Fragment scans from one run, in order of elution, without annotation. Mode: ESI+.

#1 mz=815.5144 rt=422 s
m/z, relative abundance
815.513, 76
813.543, 7
813.508, 5
388.877, 2
344.944, 2
270.972, 3
226.944, 5
221.129, 2
216.932, 3
207.994, 4
185.075, 7
185.032, 4
184.069, 100
178.096, 2
155.064, 2
149.017, 3
134.990, 3
104.092, 3

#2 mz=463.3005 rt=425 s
m/z, relative abundance
463.301, 100
461.291, 1
337.160, 3
301.057, 2
300.059, 2
299.059, 11
285.013, 2
283.029, 2
282.999, 1
281.055, 2
243.119, 3
233.099, 1
227.012, 1
226.047, 3
225.041, 15
225.007, 2
224.063, 1
223.062, 5
215.078, 2
207.035, 1
205.042, 1
199.088, 1
188.063, 3
167.051, 1
159.086, 1
157.097, 1
135.001, 1
127.029, 2

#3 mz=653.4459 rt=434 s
m/z, relative abundance
651.444, 2
651.399, 3
373.198, 4
350.213, 28
349.209, 100
325.211, 12
325.174, 3

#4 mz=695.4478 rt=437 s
m/z, relative abundance
693.429, 11
693.352, 10
655.392, 20
654.388, 22
654.293, 16
653.391, 100
507.345, 11
492.308, 13
391.193, 11
373.169, 13
370.098, 10
353.262, 13
327.261, 12
326.219, 15
325.209, 30
287.147, 13
235.125, 12

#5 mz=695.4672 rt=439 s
m/z, relative abundance
695.468, 100
693.492, 1
693.464, 1
654.382, 1
653.393, 3
492.304, 1
410.267, 1
387.153, 1
375.215, 1
369.211, 1
325.158, 1
274.043, 1
236.921, 1
199.089, 1
184.079, 1

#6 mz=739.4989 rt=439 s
m/z, relative abundance
739.497, 100
697.432, 1
697.410, 1
439.190, 1
429.288, 1
401.148, 1
376.211, 1
375.224, 1
215.086, 1
184.069, 1
155.065, 1
140.063, 1
134.998, 1

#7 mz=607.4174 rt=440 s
m/z, relative abundance
607.417, 100
605.394, 1
566.320, 2
565.341, 7
565.297, 1
507.310, 1
472.292, 1
325.208, 2
303.138, 1
287.116, 1
250.152, 1
215.088, 1
213.157, 1
200.949, 1
199.091, 2
178.118, 1
177.106, 1
171.055, 1
155.073, 1
141.052, 1
127.027, 1
111.033, 1

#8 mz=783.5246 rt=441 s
m/z, relative abundance
783.523, 100
600.447, 2
588.318, 2
376.226, 3
375.226, 6
374.177, 2
349.074, 2
304.887, 2
187.087, 2
184.070, 26
184.035, 4
184.010, 2
180.059, 2
146.980, 5
134.998, 2
124.995, 2

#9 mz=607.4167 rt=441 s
m/z, relative abundance
607.416, 100
605.423, 1
605.388, 1
567.339, 1
566.336, 1
566.284, 1
565.328, 1
565.260, 1
481.367, 1
481.264, 1
336.929, 1
331.180, 1
303.134, 1
287.166, 1
226.955, 1
218.069, 1
216.097, 1
215.083, 1
201.021, 1
200.946, 3
199.091, 1
188.066, 1
171.061, 2
156.074, 1
155.066, 1
149.060, 1
127.032, 1
121.063, 1

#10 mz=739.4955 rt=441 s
m/z, relative abundance
739.493, 100
737.411, 1
734.332, 1
684.415, 1
683.429, 1
637.202, 1
426.159, 1
375.220, 2
366.979, 2
262.942, 1
226.947, 1
221.105, 1
200.952, 1

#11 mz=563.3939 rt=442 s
m/z, relative abundance
563.389, 100
561.378, 1
561.247, 1
560.265, 1
560.216, 1
243.127, 1
238.936, 1
215.088, 2
199.920, 1
171.060, 2
158.961, 1
155.060, 2
142.066, 1
128.020, 1
126.023, 1

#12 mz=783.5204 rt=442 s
m/z, relative abundance
783.522, 100
781.564, 3
721.472, 2
375.218, 4
270.973, 2
260.192, 2
185.078, 2
184.071, 39
158.960, 4
149.085, 2
149.017, 3
146.975, 3

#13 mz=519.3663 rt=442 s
m/z, relative abundance
519.365, 100
517.341, 1
517.269, 1
452.242, 1
418.342, 1
393.211, 2
381.005, 1
337.222, 1
337.168, 2
309.257, 1
243.128, 1
219.070, 1
216.933, 1
215.091, 1
188.057, 3
171.056, 1
165.113, 1
127.034, 2
127.016, 1
111.038, 2

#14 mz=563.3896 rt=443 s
m/z, relative abundance
563.390, 100
561.361, 1
561.277, 1
561.228, 1
438.254, 1
437.251, 2
287.140, 1
243.109, 1
216.095, 1
215.090, 1
199.087, 1
172.044, 1
171.056, 1
156.069, 1
155.068, 2
147.073, 1
127.033, 2

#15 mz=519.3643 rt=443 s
m/z, relative abundance
519.363, 100
517.375, 1
463.285, 1
394.229, 1
393.224, 3
363.185, 1
337.163, 1
243.120, 1
218.072, 1
215.074, 1
199.095, 1
193.010, 1
188.067, 2
184.979, 1
171.058, 2
155.062, 1
135.002, 1
133.056, 1
128.035, 1
127.023, 1
100.949, 1

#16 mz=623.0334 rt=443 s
m/z, relative abundance
623.032, 93
559.016, 10
558.019, 34
541.012, 12
540.007, 100
478.993, 11
477.990, 41
475.995, 27
457.971, 6
455.991, 32
416.949, 9
415.972, 18
413.971, 15
393.966, 26
353.953, 10
351.951, 13
333.945, 5
332.941, 4
331.953, 12
329.959, 5
292.918, 5
291.939, 10
290.927, 7
289.935, 7
287.952, 6
269.934, 5
212.911, 5
125.986, 5

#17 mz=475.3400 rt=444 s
m/z, relative abundance
475.338, 100
419.267, 2
414.214, 2
350.207, 1
350.175, 1
349.200, 7
349.153, 1
293.135, 2
293.103, 2
292.181, 2
199.082, 2
182.078, 2
171.063, 3
135.003, 2
111.030, 1

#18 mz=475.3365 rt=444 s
m/z, relative abundance
475.341, 100
465.838, 1
361.189, 1
350.210, 2
349.193, 4
349.153, 1
337.164, 2
320.139, 1
294.144, 1
293.125, 2
254.998, 1
215.089, 1
200.948, 1
199.092, 1
199.068, 1
188.064, 1
171.064, 1
165.100, 1
165.053, 1
155.066, 1
146.063, 1
135.003, 2
127.032, 3

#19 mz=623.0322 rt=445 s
m/z, relative abundance
623.031, 80
559.011, 6
558.010, 43
541.003, 15
540.004, 100
539.863, 5
478.991, 5
477.989, 47
475.991, 23
457.974, 11
455.991, 16
416.964, 6
415.972, 22
413.977, 22
395.969, 6
393.971, 28
373.968, 6
353.950, 9
351.953, 13
331.952, 11
311.948, 10
290.932, 5
289.943, 14
287.948, 5
269.936, 8
247.937, 5
204.975, 5
125.987, 5

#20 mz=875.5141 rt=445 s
m/z, relative abundance
875.518, 100
873.547, 6
872.589, 7
872.535, 4
871.593, 6
871.545, 4
603.985, 3
375.237, 3
149.061, 5
134.988, 3

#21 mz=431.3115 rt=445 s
m/z, relative abundance
431.310, 100
429.438, 5
375.243, 9
375.217, 6
373.223, 6
277.132, 6
249.112, 7
158.967, 5
138.985, 8

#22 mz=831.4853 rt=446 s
m/z, relative abundance
831.492, 100
829.523, 5
828.566, 4
827.555, 3
827.482, 1
647.564, 1
515.325, 1
513.339, 1
428.156, 1
374.834, 1
351.231, 2
258.914, 1
244.984, 2
226.943, 2
225.070, 1
203.053, 1
200.849, 2
184.072, 7
150.051, 1
149.055, 2
134.996, 2
126.016, 1
117.041, 1

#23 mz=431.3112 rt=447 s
m/z, relative abundance
431.311, 100
375.217, 7
359.203, 5
344.971, 9
305.161, 7
248.104, 5
201.166, 6
158.959, 6

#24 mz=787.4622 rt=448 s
m/z, relative abundance
787.458, 100
785.510, 6
784.526, 2
783.514, 2
728.488, 1
665.424, 1
291.221, 1
185.072, 2
184.071, 40
184.007, 1
150.056, 2
149.054, 2

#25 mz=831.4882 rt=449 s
m/z, relative abundance
831.485, 100
829.533, 13
828.568, 5
827.521, 4
355.233, 3
302.191, 3
301.211, 8
185.066, 4
184.069, 15
150.056, 3
148.000, 3

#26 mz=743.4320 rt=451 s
m/z, relative abundance
743.430, 100
741.482, 10
741.355, 1
741.260, 1
740.471, 2
739.502, 2
391.158, 1
359.191, 1
336.921, 1
315.192, 1
294.077, 1
269.199, 1
231.044, 1
222.080, 2
200.948, 1
184.067, 1
151.114, 1
150.060, 1
149.059, 2
107.038, 1
105.026, 1

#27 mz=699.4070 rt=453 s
m/z, relative abundance
699.407, 100
697.453, 10
697.302, 1
696.463, 4
696.325, 1
627.343, 1
577.321, 1
418.269, 1
366.306, 1
365.301, 1
353.232, 1
322.065, 1
319.123, 1
306.172, 1
302.207, 1
301.213, 1
257.098, 1
203.009, 1
184.071, 6
174.989, 1
158.958, 1
150.052, 1
149.055, 3
135.004, 1

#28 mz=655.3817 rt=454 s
m/z, relative abundance
655.380, 100
653.426, 16
653.127, 1
652.449, 2
651.390, 1
529.239, 1
389.234, 1
377.242, 12
377.153, 1
373.197, 1
372.199, 1
371.219, 2
349.204, 1
340.128, 1
327.227, 2
319.124, 1
303.116, 2
300.115, 1
292.092, 1
259.065, 1
231.055, 1
184.061, 1
165.096, 1
162.045, 1
161.021, 1
149.051, 2

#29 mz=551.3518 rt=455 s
m/z, relative abundance
551.357, 100
549.335, 1
549.301, 1
465.242, 2
425.214, 1
419.192, 1
377.237, 1
361.299, 1
331.184, 1
303.137, 1
291.225, 1
212.230, 1
199.079, 3
188.066, 2
172.075, 1
171.053, 1
155.065, 2
127.037, 1

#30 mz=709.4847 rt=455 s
m/z, relative abundance
709.485, 100
639.373, 1
430.199, 1
381.300, 2
381.244, 1
379.245, 2
378.247, 8
377.834, 1
377.242, 41
377.169, 3
366.305, 12
365.298, 30
355.260, 1
353.271, 1
327.226, 1
271.141, 1
184.068, 1

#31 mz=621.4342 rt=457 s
m/z, relative abundance
621.433, 100
558.017, 10
541.015, 3
540.004, 29
477.991, 12
475.995, 7
457.977, 3
455.988, 7
415.973, 4
413.976, 5
411.983, 2
393.969, 6
391.972, 1
373.966, 3
352.944, 1
351.962, 3
333.945, 1
331.955, 5
329.956, 2
291.940, 2
290.923, 2
289.937, 2
287.941, 1
269.935, 1
215.090, 1
212.913, 1
204.973, 2
199.094, 2

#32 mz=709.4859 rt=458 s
m/z, relative abundance
709.486, 100
707.462, 1
707.111, 1
641.412, 1
437.215, 1
381.296, 1
378.224, 2
377.237, 4
377.174, 2
366.300, 1
365.300, 3
353.308, 1
353.255, 2
349.211, 1
327.228, 2
271.115, 1
216.925, 1
184.067, 1
177.111, 1
175.003, 1
112.068, 1

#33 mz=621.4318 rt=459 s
m/z, relative abundance
621.431, 100
559.024, 1
558.020, 7
540.990, 2
540.005, 20
539.908, 1
539.882, 1
539.845, 1
477.984, 9
475.991, 5
457.982, 1
455.986, 5
415.975, 3
413.976, 4
395.970, 1
393.971, 5
373.965, 1
353.952, 2
352.952, 1
351.962, 4
349.964, 1
331.953, 3
309.947, 1
290.930, 2
289.943, 2
287.943, 1
269.933, 2
125.988, 2

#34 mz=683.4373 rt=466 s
m/z, relative abundance
683.429, 100
681.469, 6
680.464, 13
680.385, 3
680.309, 2
679.478, 6
679.429, 3
621.971, 2
328.207, 2
327.231, 3
325.186, 2
270.993, 2
243.111, 3
226.953, 4
216.922, 3
211.066, 2
207.083, 2
172.040, 2
171.052, 2
109.093, 2

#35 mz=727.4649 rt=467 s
m/z, relative abundance
727.459, 100
725.508, 17
724.505, 36
724.450, 9
724.375, 5
723.503, 12
723.389, 6
667.499, 3
543.497, 3
542.498, 4
288.240, 3
263.916, 3
244.981, 4
228.950, 3
226.955, 5
205.050, 3
184.070, 4
158.958, 4

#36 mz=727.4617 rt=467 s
m/z, relative abundance
727.462, 100
725.504, 14
724.950, 2
724.507, 24
724.355, 3
723.501, 12
723.414, 5
723.346, 3
184.072, 4
127.039, 2

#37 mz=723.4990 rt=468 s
m/z, relative abundance
723.501, 100
362.733, 2
296.973, 3
264.263, 2
244.979, 5
226.951, 3
200.952, 3
195.115, 3
184.071, 8
156.067, 3
134.992, 3

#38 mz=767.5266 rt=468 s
m/z, relative abundance
767.530, 100
462.261, 5
425.145, 3
353.919, 4
305.076, 3
274.092, 5
226.951, 6
226.928, 4
221.138, 4
133.069, 5

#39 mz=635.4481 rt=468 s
m/z, relative abundance
635.449, 100
496.297, 2
291.232, 2
273.078, 2
259.102, 3
247.218, 3
226.954, 4
226.934, 4
221.144, 3
171.060, 5
150.933, 2

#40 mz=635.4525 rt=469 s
m/z, relative abundance
635.450, 100
633.150, 2
632.611, 2
502.804, 2
315.109, 2
311.292, 2
247.205, 3
244.981, 2
243.126, 2
226.948, 6
199.096, 5
184.068, 2
171.061, 3
158.956, 4

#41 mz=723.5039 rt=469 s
m/z, relative abundance
723.502, 100
448.925, 2
423.459, 2
413.287, 2
365.307, 2
336.920, 2
330.986, 2
291.242, 2
244.973, 4
216.918, 2
200.949, 4
199.083, 2
184.072, 3
158.966, 2
121.053, 3

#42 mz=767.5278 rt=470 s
m/z, relative abundance
767.528, 100
628.453, 4
546.842, 3
362.892, 3
291.222, 3
264.264, 3
248.886, 3
226.950, 10
184.068, 11
177.093, 4
158.119, 3
134.999, 5
133.086, 3

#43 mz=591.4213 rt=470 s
m/z, relative abundance
591.423, 100
589.421, 3
459.158, 3
408.205, 3
335.271, 2
331.172, 3
247.214, 3
243.114, 3
232.070, 2
222.139, 2
200.943, 3
199.099, 4
175.027, 3
171.065, 2
167.109, 3
127.030, 4

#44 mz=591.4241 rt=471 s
m/z, relative abundance
591.422, 100
550.495, 2
509.266, 2
465.283, 2
270.984, 2
244.974, 2
243.114, 2
200.951, 2
171.057, 3
158.956, 2
155.068, 3
114.045, 2

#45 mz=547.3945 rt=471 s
m/z, relative abundance
547.396, 100
545.397, 3
421.253, 2
403.213, 3
378.208, 2
375.138, 2
312.915, 2
235.153, 2
218.905, 2
217.065, 4
213.154, 2
200.955, 2
188.059, 3
171.054, 2
166.071, 2
127.027, 3
126.022, 2
105.067, 2

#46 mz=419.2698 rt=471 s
m/z, relative abundance
419.274, 100
417.262, 5
309.205, 4
293.138, 6
149.016, 5
146.971, 8
129.042, 4
114.952, 4
98.981, 5

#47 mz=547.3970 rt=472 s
m/z, relative abundance
547.398, 100
475.335, 2
463.314, 2
421.261, 3
363.166, 2
337.162, 2
216.919, 3
215.083, 4
207.106, 2
199.072, 2
188.060, 2
184.899, 2
171.061, 2
163.021, 2
158.962, 2
155.065, 2
127.034, 3
112.042, 2

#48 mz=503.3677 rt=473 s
m/z, relative abundance
503.364, 100
389.210, 3
377.236, 6
364.180, 3
335.229, 3
293.135, 3
285.890, 3
199.092, 3
176.032, 3
155.066, 7
133.079, 4
127.025, 5

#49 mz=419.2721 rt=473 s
m/z, relative abundance
419.275, 100
349.219, 6
293.121, 7
240.170, 5
146.981, 5
105.066, 5

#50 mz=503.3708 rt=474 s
m/z, relative abundance
503.368, 100
377.206, 4
363.185, 3
334.162, 3
333.173, 3
293.075, 3
287.128, 3
215.083, 3
184.893, 4
159.110, 3
155.066, 4
127.034, 4

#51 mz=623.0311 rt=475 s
m/z, relative abundance
623.040, 97
621.435, 8
558.013, 41
541.010, 6
540.007, 100
539.900, 10
477.989, 35
475.995, 25
457.985, 7
455.990, 22
415.967, 15
413.969, 18
393.972, 29
373.970, 6
353.937, 8
352.948, 7
351.964, 14
333.955, 5
331.952, 14
329.957, 5
311.946, 5
309.947, 6
289.946, 7
287.949, 12
285.941, 5
269.934, 6
216.920, 7
125.985, 6

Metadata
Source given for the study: animalia
Mass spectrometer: maXis
Preparation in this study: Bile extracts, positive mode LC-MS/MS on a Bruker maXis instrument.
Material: bile
Method: positive mode LC-MS/MS, maXis
Data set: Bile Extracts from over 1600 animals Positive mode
